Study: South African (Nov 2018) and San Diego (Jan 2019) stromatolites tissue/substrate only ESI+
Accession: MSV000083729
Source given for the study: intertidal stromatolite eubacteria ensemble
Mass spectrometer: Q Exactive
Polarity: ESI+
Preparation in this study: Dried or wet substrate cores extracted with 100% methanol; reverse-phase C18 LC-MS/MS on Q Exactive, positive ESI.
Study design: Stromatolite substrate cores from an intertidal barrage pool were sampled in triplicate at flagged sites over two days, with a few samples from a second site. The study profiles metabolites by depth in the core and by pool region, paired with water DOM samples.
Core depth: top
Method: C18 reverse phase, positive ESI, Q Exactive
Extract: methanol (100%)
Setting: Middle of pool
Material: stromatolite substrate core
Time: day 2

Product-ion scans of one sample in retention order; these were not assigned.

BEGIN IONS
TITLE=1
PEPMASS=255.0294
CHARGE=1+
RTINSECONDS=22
84.9598 31
102.9704 2
113.9637 7
121.9912 6
123.0554 11
131.9743 2
140.0019 55
158.0126 37
167.9967 16
176.0234 4
186.0074 81
204.0180 100
208.9547 4
214.0022 5
222.0287 15
222.8995 2
232.0130 42
240.9106 2
250.0236 9
END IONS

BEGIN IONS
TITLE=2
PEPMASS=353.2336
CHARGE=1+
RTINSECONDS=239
85.8698 1
115.9934 2
312.0632 7
317.1777 10
335.1869 15
335.2214 5
344.6559 2
353.2300 100
END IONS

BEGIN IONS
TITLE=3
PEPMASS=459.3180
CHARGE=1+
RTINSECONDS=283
99.0182 3
105.9768 2
126.8968 3
159.1101 3
173.8818 2
175.0819 3
177.0611 58
201.0611 4
210.0936 3
219.0720 21
459.3170 100
END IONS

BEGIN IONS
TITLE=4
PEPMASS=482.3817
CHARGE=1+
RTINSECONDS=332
379.3181 29
395.3130 100
482.3814 35
END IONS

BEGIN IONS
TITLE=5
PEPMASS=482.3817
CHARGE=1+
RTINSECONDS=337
379.3184 30
395.3131 100
482.3814 36
END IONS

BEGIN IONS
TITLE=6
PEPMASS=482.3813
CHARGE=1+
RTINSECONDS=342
84.9666 3
140.1273 3
143.9891 3
246.0816 3
346.2406 11
371.9109 3
379.3180 35
395.3134 100
482.3809 36
END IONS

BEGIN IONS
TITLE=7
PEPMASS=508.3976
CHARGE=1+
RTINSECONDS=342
405.3336 28
421.3287 100
508.3974 34
END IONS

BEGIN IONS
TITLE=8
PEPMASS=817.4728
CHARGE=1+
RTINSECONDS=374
145.1264 2
145.1422 3
188.0682 9
226.1054 20
305.1104 3
313.0690 3
325.1518 11
337.6625 2
354.1078 3
373.1746 36
413.7939 3
467.2886 11
591.4922 4
611.5999 3
762.3114 3
817.4709 100
END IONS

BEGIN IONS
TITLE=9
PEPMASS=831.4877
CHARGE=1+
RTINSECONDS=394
76.0869 4
188.0671 9
240.1194 21
259.2444 5
325.1530 8
387.1893 47
467.2875 20
831.4875 100
END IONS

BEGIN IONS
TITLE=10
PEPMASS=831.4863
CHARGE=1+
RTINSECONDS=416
172.2004 2
184.0742 5
188.0680 5
211.1317 4
226.0438 3
324.2149 15
325.1524 6
383.1941 7
471.2824 18
831.4879 100
END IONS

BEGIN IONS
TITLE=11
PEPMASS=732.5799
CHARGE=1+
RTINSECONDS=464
86.0966 8
124.9996 6
184.0734 100
195.9937 4
316.3581 4
391.2825 5
645.5078 46
658.5352 12
690.9090 5
732.5723 23
END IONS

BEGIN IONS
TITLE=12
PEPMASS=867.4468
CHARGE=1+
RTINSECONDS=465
148.0341 29
210.0501 11
220.0344 99
232.1285 35
293.8565 6
311.1366 8
322.9152 6
329.8340 6
333.1197 9
391.1596 36
475.2539 32
484.0356 7
578.3198 24
624.3980 24
679.2996 10
763.4001 10
799.4602 100
END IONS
